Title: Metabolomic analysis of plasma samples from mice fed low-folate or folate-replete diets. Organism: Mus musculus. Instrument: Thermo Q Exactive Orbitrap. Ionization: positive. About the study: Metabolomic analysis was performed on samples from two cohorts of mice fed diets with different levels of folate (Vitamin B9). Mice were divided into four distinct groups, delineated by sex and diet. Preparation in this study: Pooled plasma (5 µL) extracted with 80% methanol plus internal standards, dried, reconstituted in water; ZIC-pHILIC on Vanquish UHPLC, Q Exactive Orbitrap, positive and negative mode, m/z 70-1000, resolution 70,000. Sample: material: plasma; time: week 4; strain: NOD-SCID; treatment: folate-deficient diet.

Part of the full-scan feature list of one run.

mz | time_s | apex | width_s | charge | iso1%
144.066 | 761 | 1.2e5 | 52 | - | -
290.269 | 761 | 1.2e5 | 47 | - | -
815.694 | 762 | 1.1e5 | 39 | - | -
189.135 | 763 | 1.0e6 | 17 | - | -
780.550 | 763 | 1.9e5 | 46 | - | -
166.097 | 763 | 1.8e5 | 102 | - | -
97.991 | 763 | 8.5e4 | 10 | - | -
100.076 | 764 | 9.4e4 | 7 | - | -
798.754 | 765 | 1.4e5 | 9 | - | -
123.964 | 765 | 9.8e4 | 7 | - | -
112.087 | 766 | 3.0e5 | 106 | - | -
800.614 | 766 | 1.5e5 | 20 | - | -
126.103 | 766 | 1.4e5 | 41 | - | -
188.139 | 766 | 1.2e5 | 10 | - | -
172.116 | 766 | 1.1e5 | 36 | - | -
173.154 | 766 | 9.8e4 | 8 | - | -
257.149 | 766 | 7.7e4 | 39 | - | -
820.920 | 768 | 1.8e5 | 10 | - | -
215.094 | 768 | 1.2e5 | 28 | - | -
84.044 | 769 | 9.0e4 | 296 | - | -
212.085 | 770 | 2.4e5 | 18 | - | -
189.113 | 770 | 1.1e5 | 40 | - | -
236.073 | 770 | 1.1e5 | 25 | - | -
812.673 | 770 | 9.1e4 | 12 | - | -
833.585 | 770 | 8.4e4 | 16 | - | -
910.193 | 772 | 1.6e5 | 20 | - | -
130.086 | 774 | 9.7e5 | 22 | - | -
228.196 | 774 | 2.5e5 | 114 | - | -
279.159 | 775 | 2.2e5 | 510 | - | -
372.216 | 775 | 1.5e5 | 14 | - | -
391.960 | 775 | 8.8e4 | 36 | - | -
212.106 | 776 | 1.8e5 | 19 | - | -
853.682 | 776 | 1.4e5 | 7 | - | -
144.102 | 776 | 1.3e5 | 14 | - | -
405.199 | 776 | 1.1e5 | 27 | - | -
248.170 | 777 | 2.3e5 | 105 | - | -
910.329 | 778 | 1.7e5 | 12 | - | -
186.124 | 778 | 8.3e4 | 24 | - | -
420.319 | 780 | 2.0e5 | 385 | - | -
220.925 | 780 | 1.3e5 | 44 | - | -
74.060 | 780 | 8.3e4 | 22 | - | -
250.051 | 781 | 4.1e5 | 43 | - | -
853.432 | 781 | 1.6e5 | 7 | - | -
144.927 | 781 | 1.0e5 | 28 | - | -
735.855 | 782 | 1.6e5 | 6 | - | -
235.080 | 782 | 1.5e5 | 43 | - | -
173.154 | 782 | 1.2e5 | 49 | - | -
781.553 | 782 | 1.1e5 | 26 | - | -
164.067 | 782 | 1.1e5 | 36 | - | -
162.076 | 782 | 8.7e4 | 58 | - | -
873.355 | 783 | 1.3e5 | 7 | - | -
853.370 | 783 | 1.0e5 | 6 | - | -
312.178 | 785 | 1.2e5 | 17 | - | -
803.292 | 785 | 1.0e5 | 21 | - | -
164.930 | 787 | 1.3e5 | 39 | - | -
803.523 | 788 | 1.4e5 | 12 | - | -
212.087 | 788 | 1.3e5 | 9 | - | -
853.557 | 788 | 9.2e4 | 17 | - | -
396.915 | 788 | 8.6e4 | 30 | - | -
384.221 | 788 | 7.9e4 | 24 | - | -
815.632 | 789 | 9.3e4 | 17 | - | -
82.014 | 789 | 7.9e4 | 24 | - | -
128.953 | 793 | 4.1e5 | 40 | - | -
910.192 | 793 | 8.1e4 | 6 | - | -
142.948 | 794 | 1.7e5 | 47 | - | -
910.262 | 795 | 1.2e5 | 5 | - | -
975.277 | 798 | 9.2e4 | 10 | - | -
308.091 | 805 | 2.0e5 | 15 | - | -
130.080 | 808 | 9.9e4 | 16 | - | -
246.181 | 808 | 9.3e4 | 13 | - | -
311.095 | 808 | 8.2e4 | 11 | - | -
358.200 | 810 | 2.7e5 | 27 | - | -
207.051 | 811 | 1.1e5 | 29 | - | -
967.231 | 811 | 9.1e4 | 11 | - | -
315.187 | 813 | 2.3e5 | 23 | - | -
130.090 | 813 | 1.7e5 | 21 | - | -
853.307 | 813 | 1.4e5 | 11 | - | -
101.107 | 814 | 1.4e5 | 18 | - | -
337.169 | 814 | 1.2e5 | 24 | - | -
148.110 | 815 | 2.7e5 | 22 | - | -
90.095 | 815 | 2.0e5 | 21 | - | -
192.080 | 815 | 9.3e4 | 30 | - | -
853.557 | 815 | 8.4e4 | 10 | - | -
112.076 | 816 | 1.1e5 | 24 | - | -
102.091 | 816 | 9.2e4 | 27 | - | -
477.271 | 816 | 9.1e4 | 10 | - | -
359.164 | 817 | 2.5e5 | 27 | - | -
154.124 | 817 | 1.8e5 | 21 | - | -
136.100 | 817 | 1.4e5 | 18 | - | -
147.065 | 819 | 1.3e5 | 17 | - | -
413.164 | 819 | 9.4e4 | 19 | - | -
85.084 | 820 | 1.5e5 | 23 | - | -
147.067 | 820 | 1.3e5 | 18 | - | -
331.165 | 820 | 1.2e5 | 23 | - | -
185.069 | 822 | 9.1e4 | 23 | - | -
199.091 | 822 | 9.0e4 | 28 | - | -
177.109 | 825 | 1.7e5 | 23 | - | -
963.438 | 825 | 1.2e5 | 15 | - | -
226.086 | 825 | 8.9e4 | 28 | - | -
402.164 | 825 | 8.8e4 | 24 | - | -
210.109 | 826 | 1.4e5 | 35 | - | -
231.069 | 827 | 1.2e5 | 22 | - | -
918.056 | 827 | 8.8e4 | 11 | - | -
209.075 | 829 | 1.2e5 | 25 | - | -
788.669 | 829 | 8.0e4 | 8 | - | -
363.046 | 831 | 8.6e4 | 31 | - | -
853.680 | 833 | 3.3e5 | 23 | - | -
975.067 | 834 | 2.8e5 | 10 | 2 | 86
980.991 | 834 | 1.4e5 | 19 | - | -
910.261 | 836 | 3.6e5 | 23 | - | -
853.431 | 836 | 3.5e5 | 10 | - | -
860.806 | 836 | 1.3e5 | 11 | - | -
803.525 | 836 | 1.2e5 | 6 | - | -
860.995 | 836 | 1.1e5 | 17 | - | -
853.556 | 837 | 3.7e5 | 14 | - | -
975.280 | 837 | 2.7e5 | 19 | - | -
872.560 | 837 | 8.0e4 | 11 | - | -
853.368 | 838 | 4.4e5 | 8 | - | -
975.351 | 838 | 3.9e5 | 10 | - | -
853.618 | 838 | 3.3e5 | 8 | - | -
975.209 | 838 | 3.1e5 | 6 | - | -
975.422 | 838 | 3.0e5 | 17 | - | -
910.528 | 838 | 2.5e5 | 22 | - | -
803.112 | 838 | 1.8e5 | 7 | - | -
794.928 | 838 | 1.5e5 | 16 | - | -
758.604 | 838 | 1.0e5 | 12 | - | -
910.329 | 839 | 5.0e5 | 14 | - | -
803.348 | 839 | 4.0e5 | 12 | - | -
910.395 | 839 | 3.7e5 | 23 | - | -
803.466 | 839 | 3.3e5 | 12 | - | -
918.195 | 839 | 2.9e5 | 6 | - | -
803.407 | 839 | 2.5e5 | 16 | - | -
853.243 | 839 | 1.9e5 | 10 | 2 | 95
858.491 | 839 | 1.7e5 | 6 | - | -
983.994 | 839 | 1.6e5 | 18 | - | -
918.393 | 839 | 1.4e5 | 24 | - | -
983.780 | 839 | 1.3e5 | 13 | - | -
980.847 | 839 | 1.1e5 | 28 | - | -
963.696 | 839 | 1.1e5 | 16 | - | -
853.495 | 840 | 4.0e5 | 14 | - | -
910.128 | 840 | 4.0e5 | 13 | 3 | 86
803.289 | 840 | 3.1e5 | 12 | - | -
910.596 | 840 | 2.6e5 | 19 | - | -
803.231 | 840 | 2.6e5 | 19 | - | -
974.991 | 840 | 2.2e5 | 14 | - | -
853.306 | 842 | 3.0e5 | 23 | - | -
975.136 | 842 | 2.8e5 | 18 | - | -
70.065 | 843 | 3.3e5 | 8 | - | -
918.331 | 843 | 1.9e5 | 17 | - | -
860.868 | 843 | 1.7e5 | 12 | - | -
918.464 | 843 | 1.6e5 | 8 | - | -
253.096 | 843 | 1.1e5 | 22 | - | -
872.628 | 843 | 9.1e4 | 8 | - | -
144.927 | 843 | 8.7e4 | 21 | - | -
259.075 | 843 | 8.4e4 | 23 | - | -
177.119 | 843 | 8.3e4 | 23 | - | -
386.206 | 844 | 6.3e5 | 19 | 1 | 18
910.194 | 844 | 3.9e5 | 8 | - | -
910.061 | 844 | 3.6e5 | 11 | - | -
179.090 | 844 | 3.1e5 | 22 | - | -
803.173 | 844 | 2.9e5 | 20 | - | -
238.115 | 844 | 1.6e5 | 23 | - | -
861.057 | 844 | 1.5e5 | 16 | - | -
121.966 | 844 | 8.0e4 | 24 | - | -
175.128 | 845 | 7.0e5 | 5 | - | -
175.057 | 845 | 3.5e5 | 23 | - | -
393.194 | 845 | 2.3e5 | 13 | - | -
910.795 | 845 | 1.9e5 | 8 | - | -
235.057 | 845 | 1.7e5 | 19 | - | -
918.260 | 845 | 1.4e5 | 7 | - | -
180.074 | 845 | 1.3e5 | 13 | - | -
116.071 | 846 | 5.9e5 | 22 | - | -
931.294 | 846 | 1.4e5 | 17 | - | -
931.094 | 846 | 1.3e5 | 18 | - | -
910.663 | 846 | 1.0e5 | 19 | - | -
930.892 | 846 | 1.0e5 | 10 | - | -
254.092 | 846 | 9.7e4 | 18 | - | -
359.239 | 846 | 8.9e4 | 10 | - | -
70.065 | 848 | 3.5e5 | 5 | - | -
975.494 | 848 | 2.3e5 | 5 | - | -
138.105 | 848 | 1.7e5 | 19 | - | -
219.109 | 848 | 1.5e5 | 20 | - | -
111.055 | 848 | 7.8e4 | 63 | - | -
219.083 | 849 | 8.3e5 | 22 | - | -
371.212 | 849 | 7.8e5 | 13 | 1 | 14
184.124 | 849 | 6.5e5 | 22 | - | -
349.230 | 849 | 3.1e5 | 13 | - | -
433.331 | 849 | 2.3e5 | 511 | 1 | 33
381.220 | 849 | 2.1e5 | 12 | - | -
213.075 | 849 | 1.9e5 | 19 | - | -
167.104 | 849 | 1.7e5 | 17 | - | -
795.095 | 849 | 1.4e5 | 16 | - | -
931.698 | 849 | 1.1e5 | 13 | - | -
758.719 | 849 | 1.0e5 | 13 | - | -
415.176 | 849 | 9.2e4 | 12 | - | -
74.023 | 849 | 8.3e4 | 11 | - | -
175.059 | 850 | 3.2e5 | 12 | - | -
175.109 | 850 | 3.1e5 | 18 | - | -
184.130 | 850 | 2.2e5 | 19 | - | -
915.727 | 850 | 1.4e5 | 13 | - | -
